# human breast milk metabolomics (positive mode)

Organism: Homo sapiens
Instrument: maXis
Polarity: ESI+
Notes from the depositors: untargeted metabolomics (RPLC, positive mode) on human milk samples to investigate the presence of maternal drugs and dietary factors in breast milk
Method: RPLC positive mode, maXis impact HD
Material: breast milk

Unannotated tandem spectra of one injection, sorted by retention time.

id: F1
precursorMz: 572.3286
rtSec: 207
peaks:
  - [110.0701, 801]
  - [118.0904, 204]
  - [120.0821, 164]
  - [183.1490, 1000]
  - [184.1549, 231]
  - [197.1249, 198]
  - [205.1197, 285]
  - [211.1443, 801]
  - [229.0053, 144]
  - [252.1131, 287]
  - [260.1405, 153]
  - [266.1570, 147]
  - [282.1791, 565]
  - [308.1802, 170]
  - [365.2059, 147]
  - [365.7086, 183]
  - [413.7288, 291]
  - [436.7004, 146]
  - [448.2277, 369]
  - [474.2460, 166]
  - [519.2650, 259]
  - [520.2607, 146]

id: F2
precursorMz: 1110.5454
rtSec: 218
peaks:
  - [86.0989, 122]
  - [96.9222, 139]
  - [116.0710, 130]
  - [120.0837, 225]
  - [183.1510, 322]
  - [211.1483, 225]
  - [217.0838, 137]
  - [286.1776, 1000]
  - [287.1758, 269]
  - [288.1767, 196]
  - [328.1041, 137]
  - [331.2152, 124]
  - [348.1583, 124]
  - [373.1797, 293]
  - [436.2144, 131]
  - [815.8780, 120]
  - [845.8322, 120]
  - [960.4345, 137]
  - [977.7690, 137]
  - [1009.8907, 120]
  - [1020.3153, 141]
  - [1058.8783, 124]

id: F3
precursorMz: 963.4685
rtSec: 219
peaks:
  - [102.0531, 43]
  - [116.0719, 49]
  - [129.1046, 53]
  - [143.1183, 91]
  - [145.0639, 54]
  - [171.1129, 82]
  - [183.1493, 207]
  - [184.1523, 54]
  - [189.1250, 108]
  - [197.1301, 41]
  - [211.1440, 239]
  - [212.1472, 49]
  - [272.1681, 36]
  - [286.1755, 1000]
  - [287.1795, 245]
  - [288.1819, 114]
  - [385.2480, 87]
  - [500.3104, 40]
  - [710.6559, 40]
  - [801.3801, 45]
  - [858.3990, 50]
  - [858.9095, 68]

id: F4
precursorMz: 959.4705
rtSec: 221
peaks:
  - [101.0725, 24]
  - [102.0541, 37]
  - [116.0737, 24]
  - [143.1216, 45]
  - [171.1132, 34]
  - [183.1503, 340]
  - [184.1522, 35]
  - [189.1236, 213]
  - [190.1252, 40]
  - [211.1439, 203]
  - [212.1457, 42]
  - [244.0942, 30]
  - [286.1758, 1000]
  - [287.1778, 190]
  - [347.1947, 26]
  - [385.2463, 59]
  - [401.2477, 46]
  - [645.3051, 26]
  - [858.4023, 87]
  - [858.9057, 47]
  - [859.3887, 59]
  - [901.9128, 30]

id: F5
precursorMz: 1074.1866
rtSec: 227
peaks:
  - [133.0612, 34]
  - [138.0556, 34]
  - [183.1490, 210]
  - [184.1567, 50]
  - [189.0871, 37]
  - [189.1234, 120]
  - [211.1440, 246]
  - [212.1469, 44]
  - [244.0937, 58]
  - [284.1590, 34]
  - [286.1764, 1000]
  - [287.1790, 282]
  - [288.1818, 31]
  - [302.1650, 30]
  - [310.2149, 34]
  - [385.2413, 74]
  - [775.3203, 32]
  - [812.3577, 38]
  - [845.3803, 36]
  - [896.4089, 46]
  - [903.3955, 35]
  - [979.5024, 35]

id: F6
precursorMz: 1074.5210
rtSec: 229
peaks:
  - [183.1504, 296]
  - [211.1427, 144]
  - [272.1891, 107]
  - [286.1781, 1000]
  - [287.1811, 311]
  - [316.1282, 106]
  - [394.4212, 115]
  - [457.2201, 106]
  - [536.7820, 103]
  - [651.3080, 107]
  - [658.7612, 107]
  - [693.9377, 109]
  - [731.3725, 122]
  - [755.8184, 101]
  - [774.9893, 123]
  - [848.8589, 101]
  - [903.0668, 109]
  - [912.7881, 122]
  - [923.8236, 109]
  - [932.8540, 101]
  - [939.7631, 101]
  - [1049.7844, 114]

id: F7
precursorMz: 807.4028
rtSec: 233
peaks:
  - [86.0974, 235]
  - [159.1116, 220]
  - [183.1503, 182]
  - [187.1095, 207]
  - [189.0889, 107]
  - [189.1251, 128]
  - [211.1439, 437]
  - [212.1468, 163]
  - [239.8702, 106]
  - [281.0424, 117]
  - [286.1760, 1000]
  - [286.2176, 117]
  - [287.1827, 177]
  - [302.1347, 198]
  - [329.1107, 132]
  - [385.2351, 126]
  - [401.2405, 136]
  - [644.0028, 113]
  - [644.2954, 107]
  - [697.3978, 128]
  - [730.9744, 104]
  - [761.3314, 164]

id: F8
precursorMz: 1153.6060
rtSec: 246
peaks:
  - [156.0826, 84]
  - [182.0792, 119]
  - [210.0917, 85]
  - [230.1048, 91]
  - [311.0833, 158]
  - [333.0635, 1000]
  - [333.1093, 150]
  - [334.0618, 112]
  - [336.0655, 79]
  - [355.0414, 127]
  - [366.9966, 77]
  - [523.3139, 77]
  - [657.7874, 77]
  - [691.5837, 109]
  - [696.9313, 76]
  - [725.0646, 85]
  - [788.4338, 85]
  - [844.0361, 91]
  - [891.0825, 84]
  - [906.0985, 103]
  - [922.5135, 96]
  - [1087.5845, 83]

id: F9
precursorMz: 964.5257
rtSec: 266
peaks:
  - [115.0889, 279]
  - [197.1323, 220]
  - [198.1231, 195]
  - [226.1185, 1000]
  - [227.1232, 206]
  - [229.1541, 310]
  - [245.1275, 284]
  - [246.1032, 204]
  - [310.2099, 279]
  - [311.2111, 226]
  - [328.1680, 292]
  - [339.2033, 586]
  - [341.1454, 290]
  - [441.2488, 204]
  - [454.2680, 486]
  - [507.2247, 678]
  - [508.2242, 264]
  - [656.3782, 395]
  - [732.3243, 229]
  - [846.4154, 295]
  - [898.4728, 197]
  - [960.4768, 302]

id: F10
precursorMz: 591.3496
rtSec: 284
peaks:
  - [91.0537, 27]
  - [105.0689, 41]
  - [115.9597, 30]
  - [117.0716, 27]
  - [123.1312, 26]
  - [129.0708, 33]
  - [131.0043, 26]
  - [150.8351, 28]
  - [155.0861, 32]
  - [184.0774, 29]
  - [191.0855, 63]
  - [193.1044, 30]
  - [205.1051, 48]
  - [218.1366, 28]
  - [233.1338, 223]
  - [234.1399, 52]
  - [266.1070, 27]
  - [278.1905, 1000]
  - [279.1934, 233]
  - [280.1943, 45]
  - [281.1756, 29]
  - [355.2561, 31]

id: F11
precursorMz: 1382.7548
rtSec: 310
peaks:
  - [169.0968, 870]
  - [183.1494, 641]
  - [211.1455, 591]
  - [226.1180, 711]
  - [244.1679, 702]
  - [268.1660, 446]
  - [282.1794, 485]
  - [340.1669, 485]
  - [367.2331, 461]
  - [410.2403, 941]
  - [437.2168, 424]
  - [453.2435, 606]
  - [465.2147, 672]
  - [473.2435, 606]
  - [566.3322, 1000]
  - [578.3010, 630]
  - [579.2969, 485]
  - [584.3116, 528]
  - [584.8110, 485]
  - [1363.7374, 693]
  - [1364.7378, 624]
  - [1365.7236, 422]

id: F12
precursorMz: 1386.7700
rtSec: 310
peaks:
  - [169.0977, 775]
  - [183.1502, 721]
  - [217.1316, 563]
  - [226.1198, 736]
  - [244.1660, 430]
  - [268.1678, 1000]
  - [339.2381, 410]
  - [367.2324, 840]
  - [410.2354, 827]
  - [411.2437, 469]
  - [460.2201, 392]
  - [465.2097, 421]
  - [473.2420, 874]
  - [480.3140, 493]
  - [566.3250, 408]
  - [578.2972, 572]
  - [584.8080, 865]
  - [683.3722, 590]
  - [736.3619, 426]
  - [1363.7258, 791]
  - [1364.7266, 725]
  - [1365.7217, 462]

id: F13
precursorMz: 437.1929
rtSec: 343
peaks:
  - [124.0838, 98]
  - [131.0021, 137]
  - [149.0134, 103]
  - [190.9641, 88]
  - [218.0075, 118]
  - [232.9842, 94]
  - [239.0859, 86]
  - [240.1569, 99]
  - [247.0753, 83]
  - [271.1700, 93]
  - [278.8805, 93]
  - [279.0399, 111]
  - [285.0421, 94]
  - [286.1709, 93]
  - [312.8779, 89]
  - [313.2085, 91]
  - [338.8413, 91]
  - [343.8507, 89]
  - [375.9382, 86]
  - [376.8946, 99]
  - [404.9561, 86]
  - [437.1919, 1000]

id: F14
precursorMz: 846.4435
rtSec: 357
peaks:
  - [107.0856, 24]
  - [111.0437, 22]
  - [119.0863, 1000]
  - [120.0893, 85]
  - [129.0549, 50]
  - [135.0812, 350]
  - [136.0841, 30]
  - [147.0662, 83]
  - [281.1392, 203]
  - [282.1416, 42]
  - [300.1122, 22]
  - [415.2122, 663]
  - [416.2151, 185]
  - [417.2175, 25]
  - [432.2380, 24]
  - [437.1945, 332]

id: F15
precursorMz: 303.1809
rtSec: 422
peaks:
  - [91.0556, 188]
  - [105.0687, 122]
  - [121.0141, 387]
  - [131.0987, 65]
  - [137.0094, 508]
  - [139.0304, 75]
  - [153.0050, 318]
  - [155.0183, 361]
  - [156.0283, 112]
  - [157.0200, 85]
  - [157.1039, 122]
  - [159.0781, 130]
  - [171.0153, 1000]
  - [172.0128, 158]
  - [173.0116, 117]
  - [175.1142, 66]
  - [189.0216, 69]
  - [203.0941, 128]
  - [220.1024, 72]
  - [221.1086, 85]
  - [222.1028, 64]
  - [237.0990, 169]

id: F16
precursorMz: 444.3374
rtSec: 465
peaks:
  - [91.0548, 129]
  - [165.1280, 105]
  - [173.9455, 79]
  - [206.9400, 99]
  - [219.9343, 85]
  - [240.9245, 91]
  - [261.1311, 84]
  - [263.9908, 84]
  - [267.2596, 86]
  - [274.0519, 82]
  - [288.0809, 86]
  - [288.9994, 81]
  - [293.2423, 92]
  - [297.0089, 84]
  - [320.9818, 85]
  - [333.2341, 81]
  - [378.9469, 86]
  - [405.8810, 81]
  - [414.1687, 84]
  - [423.8405, 89]
  - [442.2798, 81]
  - [444.3405, 1000]

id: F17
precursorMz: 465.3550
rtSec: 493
peaks:
  - [91.0529, 145]
  - [158.0800, 84]
  - [159.0844, 101]
  - [171.1374, 91]
  - [185.1146, 87]
  - [191.0300, 80]
  - [193.0906, 109]
  - [195.0651, 103]
  - [200.9361, 88]
  - [201.0009, 80]
  - [212.0901, 79]
  - [240.1506, 88]
  - [246.8692, 80]
  - [259.0882, 90]
  - [301.1339, 84]
  - [323.2650, 79]
  - [329.2863, 87]
  - [353.2262, 80]
  - [359.1786, 101]
  - [407.2596, 91]
  - [463.2941, 121]
  - [465.3542, 1000]

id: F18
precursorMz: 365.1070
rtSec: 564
peaks:
  - [95.0898, 123]
  - [102.0656, 133]
  - [104.1060, 75]
  - [123.0787, 84]
  - [133.0995, 81]
  - [141.0653, 96]
  - [149.0272, 91]
  - [151.0432, 89]
  - [162.9999, 81]
  - [167.0370, 85]
  - [184.0970, 75]
  - [184.8971, 182]
  - [185.8841, 87]
  - [191.0279, 95]
  - [203.0528, 136]
  - [203.9659, 82]
  - [206.0379, 81]
  - [271.2528, 96]
  - [281.2634, 84]
  - [309.1874, 79]
  - [319.1761, 94]
  - [365.1075, 1000]

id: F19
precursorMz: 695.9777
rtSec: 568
peaks:
  - [87.0442, 1000]
  - [117.0949, 736]
  - [118.9723, 268]
  - [145.0888, 461]
  - [184.8886, 370]
  - [191.9086, 260]
  - [203.1245, 425]
  - [229.1451, 272]
  - [258.1691, 295]
  - [261.1763, 516]
  - [265.2533, 295]
  - [267.9603, 264]
  - [284.8147, 268]
  - [324.1396, 268]
  - [338.2144, 264]
  - [365.1047, 350]
  - [417.2446, 417]
  - [559.0063, 256]
  - [631.3923, 374]
  - [662.7609, 287]
  - [675.4601, 272]
  - [685.8178, 280]

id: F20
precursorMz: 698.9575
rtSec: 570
peaks:
  - [87.0445, 245]
  - [132.9855, 115]
  - [148.0782, 141]
  - [163.0363, 117]
  - [172.1009, 114]
  - [184.8887, 219]
  - [197.1294, 114]
  - [200.1158, 123]
  - [231.1148, 147]
  - [310.8375, 114]
  - [312.3007, 117]
  - [337.2727, 272]
  - [341.1938, 184]
  - [344.7721, 114]
  - [365.1044, 344]
  - [373.3520, 114]
  - [410.7606, 227]
  - [448.7118, 117]
  - [507.6934, 117]
  - [675.9576, 178]
  - [679.4469, 117]
  - [698.9579, 1000]

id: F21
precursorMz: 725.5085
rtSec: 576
peaks:
  - [87.0456, 1000]
  - [89.0586, 403]
  - [95.0853, 591]
  - [117.0926, 686]
  - [118.9671, 478]
  - [145.0847, 604]
  - [146.1170, 434]
  - [161.1396, 453]
  - [163.1519, 428]
  - [188.0039, 403]
  - [200.1260, 705]
  - [203.1319, 447]
  - [267.0529, 453]
  - [306.2104, 403]
  - [319.2266, 421]
  - [320.2290, 440]
  - [347.1044, 409]
  - [391.2917, 409]
  - [447.2894, 434]
  - [524.8288, 415]
  - [533.3425, 836]
  - [704.4850, 409]

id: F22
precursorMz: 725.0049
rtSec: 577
peaks:
  - [87.0462, 1000]
  - [88.0487, 285]
  - [102.1014, 289]
  - [117.0931, 600]
  - [145.0881, 446]
  - [184.8970, 354]
  - [203.1360, 289]
  - [226.9549, 388]
  - [229.1513, 265]
  - [233.1795, 296]
  - [261.1707, 354]
  - [284.8183, 362]
  - [291.2261, 289]
  - [321.2374, 289]
  - [359.2142, 292]
  - [365.1081, 358]
  - [417.2504, 677]
  - [475.3165, 431]
  - [476.2921, 269]
  - [533.3504, 438]
  - [653.0367, 315]
  - [704.9818, 292]

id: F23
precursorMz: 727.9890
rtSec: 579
peaks:
  - [87.0465, 321]
  - [115.0769, 133]
  - [117.0922, 117]
  - [184.8944, 128]
  - [228.9143, 133]
  - [284.8282, 117]
  - [320.9604, 138]
  - [342.7813, 138]
  - [359.7559, 118]
  - [365.1085, 198]
  - [457.0434, 133]
  - [457.2134, 118]
  - [477.2222, 120]
  - [479.3350, 137]
  - [591.3822, 144]
  - [646.4033, 128]
  - [647.9585, 117]
  - [675.4654, 117]
  - [685.4568, 140]
  - [704.4829, 335]
  - [704.9691, 162]
  - [727.9847, 1000]

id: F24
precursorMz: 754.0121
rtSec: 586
peaks:
  - [80.9494, 354]
  - [87.0433, 1000]
  - [109.1009, 343]
  - [117.0911, 348]
  - [132.9935, 425]
  - [149.1261, 392]
  - [157.1264, 448]
  - [184.0764, 392]
  - [184.8901, 387]
  - [200.1224, 381]
  - [203.1298, 635]
  - [204.1326, 585]
  - [215.2134, 332]
  - [226.9515, 635]
  - [249.9393, 392]
  - [261.1660, 668]
  - [284.8105, 757]
  - [319.2080, 520]
  - [359.2035, 437]
  - [475.2832, 359]
  - [533.3348, 343]
  - [709.4812, 348]

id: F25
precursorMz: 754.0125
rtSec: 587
peaks:
  - [86.9627, 154]
  - [87.0440, 1000]
  - [115.0752, 307]
  - [117.0906, 669]
  - [145.0880, 241]
  - [184.0737, 255]
  - [189.0184, 199]
  - [200.1252, 156]
  - [203.1282, 780]
  - [205.1078, 177]
  - [206.9837, 154]
  - [255.1863, 161]
  - [261.1694, 241]
  - [284.8114, 218]
  - [341.1972, 206]
  - [346.7906, 168]
  - [366.8892, 156]
  - [417.2416, 170]
  - [515.3130, 158]
  - [564.8499, 173]
  - [631.4125, 177]
  - [704.9819, 168]

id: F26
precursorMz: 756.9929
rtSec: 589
peaks:
  - [87.0457, 229]
  - [101.0955, 103]
  - [107.9660, 94]
  - [158.9660, 206]
  - [179.1059, 92]
  - [184.0738, 985]
  - [184.8864, 161]
  - [185.0757, 157]
  - [200.1225, 94]
  - [203.1282, 163]
  - [216.9265, 174]
  - [247.1003, 102]
  - [261.1677, 123]
  - [284.8039, 106]
  - [286.8148, 94]
  - [399.2296, 133]
  - [417.2413, 198]
  - [475.2888, 149]
  - [533.3240, 114]
  - [591.3829, 98]
  - [733.9836, 110]
  - [756.9941, 1000]

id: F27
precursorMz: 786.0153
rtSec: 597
peaks:
  - [55.9899, 80]
  - [87.0429, 285]
  - [90.9771, 82]
  - [145.0843, 155]
  - [158.9642, 92]
  - [171.0996, 106]
  - [184.0736, 117]
  - [200.1283, 86]
  - [203.1286, 104]
  - [245.0083, 81]
  - [261.1727, 121]
  - [293.2253, 81]
  - [311.1857, 80]
  - [359.2039, 134]
  - [365.1021, 97]
  - [417.2418, 102]
  - [457.2798, 80]
  - [533.3253, 118]
  - [603.5361, 81]
  - [762.5211, 86]
  - [766.4991, 162]
  - [786.0159, 1000]

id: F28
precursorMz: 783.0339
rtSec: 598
peaks:
  - [87.0461, 1000]
  - [104.9961, 327]
  - [117.0941, 527]
  - [157.1333, 309]
  - [175.1385, 368]
  - [186.1223, 350]
  - [200.1350, 354]
  - [203.1294, 945]
  - [226.9609, 309]
  - [234.2149, 341]
  - [255.1661, 368]
  - [261.1758, 427]
  - [278.0781, 323]
  - [279.1822, 377]
  - [319.2073, 323]
  - [327.9498, 323]
  - [333.9709, 377]
  - [417.2349, 427]
  - [475.2867, 555]
  - [533.3407, 386]
  - [649.4193, 568]
  - [707.4523, 323]

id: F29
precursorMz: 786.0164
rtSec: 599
peaks:
  - [87.0443, 247]
  - [115.0754, 79]
  - [118.1039, 70]
  - [158.9658, 88]
  - [203.1266, 90]
  - [258.1646, 84]
  - [280.1903, 70]
  - [280.9995, 67]
  - [341.1910, 82]
  - [359.1978, 86]
  - [360.2044, 71]
  - [420.7933, 71]
  - [482.9567, 81]
  - [532.3153, 88]
  - [533.3284, 69]
  - [589.3569, 94]
  - [632.7535, 68]
  - [649.4024, 75]
  - [730.5617, 71]
  - [762.5259, 111]
  - [762.9988, 90]
  - [786.0130, 1000]

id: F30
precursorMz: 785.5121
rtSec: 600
peaks:
  - [87.0435, 529]
  - [117.0949, 202]
  - [145.1143, 258]
  - [158.9642, 163]
  - [200.1171, 260]
  - [203.1293, 252]
  - [216.9221, 191]
  - [229.1454, 388]
  - [352.7992, 200]
  - [359.2147, 191]
  - [473.3980, 191]
  - [476.2958, 169]
  - [487.4006, 175]
  - [513.3665, 169]
  - [591.3718, 186]
  - [617.3374, 183]
  - [618.9980, 163]
  - [717.0366, 166]
  - [762.5995, 175]
  - [764.0384, 197]
  - [783.5406, 222]
  - [785.5098, 1000]

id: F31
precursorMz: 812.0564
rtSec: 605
peaks:
  - [87.0449, 1000]
  - [99.0784, 235]
  - [117.0938, 393]
  - [145.0846, 542]
  - [157.1236, 235]
  - [158.0823, 382]
  - [200.1199, 478]
  - [203.1283, 935]
  - [226.9498, 259]
  - [229.1421, 280]
  - [233.1777, 536]
  - [261.1717, 358]
  - [279.1898, 225]
  - [319.2085, 580]
  - [339.6731, 229]
  - [399.2318, 256]
  - [417.2495, 256]
  - [475.2904, 225]
  - [476.2978, 222]
  - [631.3945, 239]
  - [727.9586, 225]
  - [791.5493, 235]

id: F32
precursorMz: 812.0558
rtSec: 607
peaks:
  - [87.0438, 864]
  - [117.0906, 486]
  - [145.0846, 428]
  - [166.1230, 269]
  - [175.1322, 422]
  - [200.1251, 401]
  - [203.1286, 1000]
  - [229.1409, 401]
  - [233.1735, 269]
  - [255.1606, 466]
  - [261.1701, 238]
  - [319.2077, 316]
  - [320.2114, 412]
  - [342.2011, 320]
  - [371.2927, 238]
  - [417.2401, 333]
  - [475.2918, 275]
  - [591.3581, 391]
  - [631.3827, 275]
  - [708.4631, 245]
  - [791.5412, 289]
  - [792.0259, 241]

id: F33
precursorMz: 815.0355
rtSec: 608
peaks:
  - [87.0463, 265]
  - [88.0484, 86]
  - [96.9926, 94]
  - [116.0827, 81]
  - [145.0886, 81]
  - [200.1219, 142]
  - [203.1263, 209]
  - [226.9513, 78]
  - [229.1426, 80]
  - [242.9293, 80]
  - [262.1750, 84]
  - [275.9831, 80]
  - [284.8181, 87]
  - [396.2506, 80]
  - [475.2953, 134]
  - [531.2990, 122]
  - [533.3263, 109]
  - [631.3921, 85]
  - [648.4742, 119]
  - [650.4083, 141]
  - [792.0264, 143]
  - [815.0339, 1000]

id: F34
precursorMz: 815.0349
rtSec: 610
peaks:
  - [87.0465, 337]
  - [139.0746, 136]
  - [145.0831, 117]
  - [203.1302, 164]
  - [218.9195, 119]
  - [221.9908, 134]
  - [226.9554, 134]
  - [258.1643, 136]
  - [291.2101, 117]
  - [313.2086, 130]
  - [316.6692, 119]
  - [341.1930, 196]
  - [365.1518, 149]
  - [400.2299, 121]
  - [424.9459, 141]
  - [473.8130, 145]
  - [475.2814, 169]
  - [533.3334, 145]
  - [591.6846, 153]
  - [765.4901, 123]
  - [791.5142, 214]
  - [815.0391, 1000]

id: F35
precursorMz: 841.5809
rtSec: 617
peaks:
  - [87.0451, 967]
  - [88.0528, 292]
  - [117.0891, 314]
  - [145.0869, 321]
  - [175.1341, 332]
  - [200.1216, 1000]
  - [203.1260, 853]
  - [204.1308, 251]
  - [206.1376, 354]
  - [229.1443, 269]
  - [255.1576, 365]
  - [261.1723, 561]
  - [263.1812, 269]
  - [291.2176, 376]
  - [341.1968, 483]
  - [417.2486, 443]
  - [475.2923, 435]
  - [533.3273, 292]
  - [568.4200, 314]
  - [591.3737, 358]
  - [649.4099, 262]
  - [821.0463, 435]

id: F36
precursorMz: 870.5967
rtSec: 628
peaks:
  - [87.0436, 1000]
  - [88.0499, 303]
  - [101.0955, 269]
  - [175.1319, 296]
  - [200.1196, 350]
  - [203.1308, 311]
  - [216.9317, 327]
  - [226.9528, 615]
  - [233.1759, 335]
  - [245.0672, 257]
  - [255.1581, 385]
  - [258.1579, 292]
  - [261.1692, 444]
  - [262.1768, 319]
  - [311.1504, 343]
  - [417.2489, 669]
  - [573.3679, 272]
  - [591.3732, 479]
  - [649.4123, 374]
  - [708.4625, 323]
  - [823.5427, 436]
  - [867.5722, 261]

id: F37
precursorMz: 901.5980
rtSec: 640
peaks:
  - [87.0436, 350]
  - [88.0508, 218]
  - [115.0797, 188]
  - [140.0870, 146]
  - [145.0849, 190]
  - [148.9833, 183]
  - [200.1256, 167]
  - [203.1260, 209]
  - [204.1303, 181]
  - [233.1801, 146]
  - [261.1694, 155]
  - [316.2030, 160]
  - [362.9489, 155]
  - [373.2612, 141]
  - [475.2867, 185]
  - [512.8494, 148]
  - [533.3268, 221]
  - [850.0887, 150]
  - [871.9147, 174]
  - [879.5958, 228]
  - [881.5920, 153]
  - [901.5980, 1000]

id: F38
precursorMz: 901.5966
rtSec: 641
peaks:
  - [87.0477, 161]
  - [116.0733, 140]
  - [139.0699, 125]
  - [200.1227, 165]
  - [203.1292, 125]
  - [253.1332, 127]
  - [258.1587, 140]
  - [316.2025, 167]
  - [319.2107, 140]
  - [347.2579, 142]
  - [475.2921, 174]
  - [476.3608, 150]
  - [531.2102, 125]
  - [533.3433, 123]
  - [591.3657, 242]
  - [631.4105, 121]
  - [679.4622, 121]
  - [767.4873, 127]
  - [806.5370, 129]
  - [819.6191, 127]
  - [878.5588, 127]
  - [901.5948, 1000]

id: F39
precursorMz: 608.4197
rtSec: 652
peaks:
  - [90.9791, 60]
  - [148.9834, 82]
  - [149.0586, 75]
  - [175.0934, 54]
  - [233.1911, 81]
  - [252.1322, 63]
  - [298.8176, 60]
  - [331.2198, 83]
  - [344.2240, 77]
  - [361.2281, 54]
  - [391.3922, 57]
  - [404.0737, 64]
  - [433.4467, 61]
  - [471.1957, 56]
  - [476.2577, 65]
  - [484.4044, 56]
  - [540.3446, 66]
  - [548.4053, 70]
  - [567.4725, 55]
  - [606.3102, 62]
  - [606.4339, 65]
  - [608.4227, 1000]

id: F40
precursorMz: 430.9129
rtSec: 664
peaks:
  - [87.0462, 110]
  - [90.9812, 128]
  - [101.0574, 98]
  - [117.0689, 107]
  - [157.1096, 114]
  - [158.9631, 407]
  - [172.0757, 128]
  - [184.9819, 107]
  - [211.0201, 107]
  - [226.9514, 132]
  - [291.9428, 116]
  - [299.1946, 103]
  - [311.2903, 100]
  - [314.2010, 103]
  - [321.1486, 215]
  - [363.1333, 103]
  - [365.1027, 1000]
  - [371.2274, 105]
  - [384.2076, 123]
  - [385.2759, 103]
  - [429.2786, 112]
  - [429.3054, 308]

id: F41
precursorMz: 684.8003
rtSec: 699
peaks:
  - [87.0436, 1000]
  - [89.0590, 504]
  - [131.0387, 512]
  - [145.0941, 712]
  - [148.9814, 560]
  - [157.1250, 496]
  - [158.9619, 824]
  - [159.9658, 536]
  - [189.0135, 504]
  - [203.1264, 512]
  - [230.9832, 512]
  - [258.1582, 536]
  - [289.9702, 520]
  - [341.1904, 712]
  - [345.2422, 528]
  - [385.2331, 576]
  - [393.2303, 640]
  - [417.2509, 640]
  - [475.2902, 528]
  - [482.2996, 512]
  - [597.3949, 496]
  - [671.7795, 520]

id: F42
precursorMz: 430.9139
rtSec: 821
peaks:
  - [90.9759, 398]
  - [121.0624, 100]
  - [158.9639, 1000]
  - [159.9684, 153]
  - [161.0224, 150]
  - [162.9978, 98]
  - [226.9543, 323]
  - [227.0336, 145]
  - [227.9570, 107]
  - [231.0890, 100]
  - [267.0500, 100]
  - [275.1227, 120]
  - [296.9818, 107]
  - [305.0102, 114]
  - [305.1109, 105]
  - [315.1857, 141]
  - [346.1589, 114]
  - [365.1021, 742]
  - [366.1064, 96]
  - [429.1900, 105]
  - [429.2852, 162]
  - [429.3091, 270]

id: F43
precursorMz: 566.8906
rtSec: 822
peaks:
  - [149.1434, 109]
  - [158.9658, 1000]
  - [161.0185, 164]
  - [161.0866, 104]
  - [163.0023, 173]
  - [193.0826, 108]
  - [226.9509, 480]
  - [267.0504, 166]
  - [279.0602, 97]
  - [279.1499, 97]
  - [284.2846, 97]
  - [285.2977, 121]
  - [289.1314, 108]
  - [312.3336, 96]
  - [323.0510, 108]
  - [325.9550, 99]
  - [335.0273, 144]
  - [340.1605, 97]
  - [361.2126, 103]
  - [365.1049, 203]
  - [380.0780, 96]
  - [420.8790, 121]

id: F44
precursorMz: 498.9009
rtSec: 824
peaks:
  - [87.9799, 123]
  - [90.9760, 223]
  - [101.0568, 108]
  - [107.9703, 120]
  - [123.0432, 199]
  - [158.9641, 683]
  - [161.0235, 140]
  - [162.9972, 171]
  - [172.0927, 113]
  - [175.0353, 125]
  - [184.1127, 110]
  - [186.1155, 193]
  - [195.1292, 100]
  - [226.9519, 699]
  - [229.0025, 112]
  - [259.1300, 117]
  - [283.1327, 125]
  - [353.2288, 100]
  - [365.1065, 1000]
  - [366.1107, 169]
  - [432.3170, 142]
  - [497.3408, 105]

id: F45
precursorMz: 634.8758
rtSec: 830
peaks:
  - [90.9753, 113]
  - [158.9655, 437]
  - [162.9979, 103]
  - [175.9519, 117]
  - [196.0997, 103]
  - [205.1399, 105]
  - [226.9510, 1000]
  - [227.9526, 106]
  - [228.9607, 101]
  - [267.0414, 134]
  - [283.2781, 101]
  - [300.9897, 117]
  - [365.0965, 279]
  - [371.1866, 113]
  - [428.2437, 103]
  - [477.3384, 106]
  - [479.1990, 120]
  - [500.0824, 115]
  - [506.3743, 110]
  - [522.8010, 103]
  - [594.2417, 112]
  - [632.4097, 108]

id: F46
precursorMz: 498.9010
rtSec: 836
peaks:
  - [90.9784, 113]
  - [107.9653, 215]
  - [129.9849, 111]
  - [156.9481, 111]
  - [158.9637, 747]
  - [161.0225, 230]
  - [162.9979, 323]
  - [172.0973, 121]
  - [186.1147, 132]
  - [213.0206, 121]
  - [226.9505, 723]
  - [253.9595, 117]
  - [254.0943, 151]
  - [261.0977, 113]
  - [262.9648, 115]
  - [269.1153, 115]
  - [269.1381, 113]
  - [362.2029, 136]
  - [365.1046, 1000]
  - [451.2722, 132]
  - [495.3410, 151]
  - [496.3359, 138]

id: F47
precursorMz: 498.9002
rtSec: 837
peaks:
  - [90.9780, 346]
  - [135.0048, 181]
  - [138.0638, 111]
  - [145.0281, 124]
  - [158.0282, 118]
  - [158.0757, 136]
  - [158.9637, 1000]
  - [161.0169, 183]
  - [177.0529, 122]
  - [184.8930, 124]
  - [201.0151, 210]
  - [205.0171, 115]
  - [213.0076, 208]
  - [226.9509, 697]
  - [297.1232, 126]
  - [299.1608, 122]
  - [347.1727, 118]
  - [365.1049, 812]
  - [365.1685, 133]
  - [486.6943, 135]
  - [496.3323, 111]
  - [497.3710, 115]

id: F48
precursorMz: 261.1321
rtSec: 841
peaks:
  - [86.0167, 118]
  - [105.0233, 118]
  - [107.9699, 242]
  - [109.0287, 132]
  - [123.0448, 283]
  - [133.0994, 119]
  - [143.0841, 119]
  - [146.0719, 130]
  - [147.0832, 125]
  - [148.0841, 146]
  - [161.0980, 273]
  - [164.1067, 162]
  - [170.9910, 135]
  - [178.1210, 137]
  - [185.1343, 130]
  - [189.0918, 237]
  - [190.0941, 139]
  - [206.0987, 119]
  - [206.1166, 151]
  - [220.1699, 326]
  - [245.1534, 267]
  - [261.1324, 1000]
